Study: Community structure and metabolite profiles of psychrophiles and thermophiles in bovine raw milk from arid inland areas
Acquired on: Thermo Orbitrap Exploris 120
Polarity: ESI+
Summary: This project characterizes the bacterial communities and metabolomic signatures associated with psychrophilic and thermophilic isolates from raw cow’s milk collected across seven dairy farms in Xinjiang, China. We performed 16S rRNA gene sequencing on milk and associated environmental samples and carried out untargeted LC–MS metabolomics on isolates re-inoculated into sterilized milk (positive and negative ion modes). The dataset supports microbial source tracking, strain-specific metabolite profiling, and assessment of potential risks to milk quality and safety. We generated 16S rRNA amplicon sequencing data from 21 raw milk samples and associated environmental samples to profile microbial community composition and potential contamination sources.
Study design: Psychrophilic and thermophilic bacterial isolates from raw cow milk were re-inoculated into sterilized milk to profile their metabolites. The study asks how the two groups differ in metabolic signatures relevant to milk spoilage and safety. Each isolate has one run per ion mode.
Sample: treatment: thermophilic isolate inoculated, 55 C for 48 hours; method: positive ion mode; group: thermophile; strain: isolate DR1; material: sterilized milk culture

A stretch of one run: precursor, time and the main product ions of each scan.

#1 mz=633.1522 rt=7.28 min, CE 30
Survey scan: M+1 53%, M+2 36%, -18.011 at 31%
strong (>30%): 633.1520
medium (5-30%): 89.0601
weak (<5%): 73.0288 81.0699 83.0856 101.0599 109.1012 133.0863 264.2695 357.0767

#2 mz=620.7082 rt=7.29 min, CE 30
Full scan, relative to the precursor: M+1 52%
strong (>30%): 620.7081
weak (<5%): 68.9694 69.0808

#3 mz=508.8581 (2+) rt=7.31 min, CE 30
strong (>30%): 368.3553 639.4004 683.4270 697.4496 741.4668 742.4725 785.4919 786.5062 829.5186
medium (5-30%): 133.0869 199.0964 201.1845 216.5935 361.2243 581.3577 595.3674 640.4047 653.4255 830.5226

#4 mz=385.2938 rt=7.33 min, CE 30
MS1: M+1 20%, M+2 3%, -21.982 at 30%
strong (>30%): 385.2936
weak (<5%): 184.0742

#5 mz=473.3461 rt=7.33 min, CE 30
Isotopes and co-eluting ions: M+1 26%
strong (>30%): 473.3459
weak (<5%): 52.5952

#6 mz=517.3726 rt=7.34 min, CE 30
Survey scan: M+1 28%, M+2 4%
strong (>30%): 517.3715
weak (<5%): 516.5188 517.1679 517.2094 517.5291 517.5764

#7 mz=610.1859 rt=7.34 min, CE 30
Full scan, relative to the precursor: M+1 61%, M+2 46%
strong (>30%): 73.0470 221.0851 239.0957 285.0105 299.0625 355.0710
medium (5-30%): 91.0576 114.0736 149.0453 167.0558 225.0431 266.9996 268.9782 281.0517 286.0110 300.0631 344.9777 356.0721 400.9855 415.0390 418.9966 419.9951 441.2109 496.2710 497.2751
weak (<5%): 222.0847 240.0970 308.0263 401.9836 440.2078

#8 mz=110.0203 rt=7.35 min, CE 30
strong (>30%): 77.9989 87.0042 110.0203
medium (5-30%): 42.0340 88.0043 99.0136
weak (<5%): 86.0066 90.0085

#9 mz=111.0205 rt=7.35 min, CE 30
strong (>30%): 77.9989 87.0042
medium (5-30%): 42.0340 88.0044 90.0084 99.0136 111.0205
weak (<5%): 68.9935 89.0022 97.0099

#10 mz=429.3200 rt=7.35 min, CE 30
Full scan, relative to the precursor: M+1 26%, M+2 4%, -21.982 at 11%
strong (>30%): 429.3195
weak (<5%): 165.0918

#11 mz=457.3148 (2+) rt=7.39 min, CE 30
strong (>30%): 457.3121
medium (5-30%): 275.1113
weak (<5%): 130.6186 242.3865 275.0738 276.1120 311.0669 399.3056 575.3275 576.3350 634.3355 657.9866 669.4152

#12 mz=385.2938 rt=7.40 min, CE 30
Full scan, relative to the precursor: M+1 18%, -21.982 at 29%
strong (>30%): 385.2936
weak (<5%): 184.0743 264.2721

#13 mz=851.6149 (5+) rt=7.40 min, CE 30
strong (>30%): 233.1752 525.3496 563.3808 583.3950 612.4175 621.4208 641.4385 670.4565 679.4626 699.4763 728.5003 737.5075 757.5159 795.5448 796.5483 853.5879 854.5908 911.6316 912.6345 969.6730 970.6747 1027.7134 1028.7134 1085.7571 1086.7621 1143.8025
medium (5-30%): 355.0713 447.2960 641.9349 670.9568 699.9752 738.5158 758.0206 786.5454 1144.7950 1201.8387

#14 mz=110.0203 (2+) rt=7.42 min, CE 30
strong (>30%): 77.9990 87.0043 89.5070 98.5123 110.0204 113.9640
medium (5-30%): 87.5055 88.0045 99.0136 99.5125 131.9746 154.9907
weak (<5%): 68.9936 86.0066 90.0085

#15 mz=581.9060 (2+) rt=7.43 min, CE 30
strong (>30%): 133.0861 298.3115 311.2958 639.3918 683.4240 727.4484 741.4636 785.4915 786.4832 799.5034 829.5054 887.5556 888.5582 931.5775 932.5916 975.6150
medium (5-30%): 131.1070 150.1640 169.8136 177.1128 199.0963 201.1850 202.5934 282.2793 291.6299 303.1769 312.1644 317.1926 389.2054 403.2320 501.0503 525.1794 564.5408 697.4409 716.9381 843.5308

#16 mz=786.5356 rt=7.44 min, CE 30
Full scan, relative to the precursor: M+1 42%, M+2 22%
strong (>30%): 124.0873 184.0739 495.2672
medium (5-30%): 439.2055 496.2696 551.3293 607.3928 786.5349
weak (<5%): 86.0970 552.3355

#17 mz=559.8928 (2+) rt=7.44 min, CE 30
strong (>30%): 226.2525 561.3988 697.4330 741.4653 799.5022 843.5380 844.5304 887.5569
medium (5-30%): 133.0871 138.1869 147.1031 201.1861 245.2138 269.0219 303.1792 347.2056 359.2069 406.9411 415.3729 461.2743 639.3959 640.5094 653.4164 698.4481 755.4731 785.4908 800.5102 888.5634

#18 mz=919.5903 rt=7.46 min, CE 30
strong (>30%): 319.2253 566.2490 579.2593 580.2642 581.2691 607.2550 608.2598 637.4821 639.4973 640.2843
medium (5-30%): 301.2144 503.2448 504.2489 521.2546 522.2602 547.2343 548.2392 549.2483 552.2737 553.2781 565.2465 567.2526 578.2515 591.2625 592.2682 601.5204 609.2657 610.2714 611.2753 623.2939 623.5024 638.4849 639.2882 640.4958 641.2843 870.5703

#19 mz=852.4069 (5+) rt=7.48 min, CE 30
strong (>30%): 233.1757 496.3320 525.3522 554.3737 563.3777 583.3948 583.8954 612.4153 612.9172 621.4219 641.4368 641.9357 670.4553 670.9582 679.4638 699.4775 699.9807 728.4994 729.0020 737.5059 738.5059 757.5180 758.0230 786.5402 795.5478 796.5491 815.5610 854.5912 911.6299 912.6368 969.6731 970.6757 1027.7174 1028.7184 1085.7559 1143.8035

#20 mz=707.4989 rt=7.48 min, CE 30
strong (>30%): 495.2672 551.3300
medium (5-30%): 439.2047 496.2706 552.3336 607.3930 707.4982

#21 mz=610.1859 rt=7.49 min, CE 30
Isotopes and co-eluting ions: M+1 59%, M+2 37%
strong (>30%): 73.0470 239.0957 285.0106 299.0627 355.0710
medium (5-30%): 91.0576 114.0736 149.0453 167.0559 221.0851 268.9787 281.0520 286.0106 300.0627 344.9776 356.0717 400.9858 415.0385 418.9964 497.2726
weak (<5%): 222.0861 225.0440 240.0956 266.9988 308.0279 401.9865 419.9970 440.2079 441.2122 496.2729

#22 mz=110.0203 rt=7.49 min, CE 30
strong (>30%): 77.9989 87.0042 110.0203
medium (5-30%): 42.0340 88.0044
weak (<5%): 68.9934 86.0065 90.0084 99.0135

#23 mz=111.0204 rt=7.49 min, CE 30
strong (>30%): 77.9989 87.0042
medium (5-30%): 42.0340 88.0044 90.0085 99.0137 111.0205
weak (<5%): 68.9935 89.0020 96.0096 97.0098

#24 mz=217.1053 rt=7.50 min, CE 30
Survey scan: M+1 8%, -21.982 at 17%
strong (>30%): 217.1053
weak (<5%): 78.5556 98.8135 117.3371 129.6398 134.2108 139.4969 153.2872 178.9764
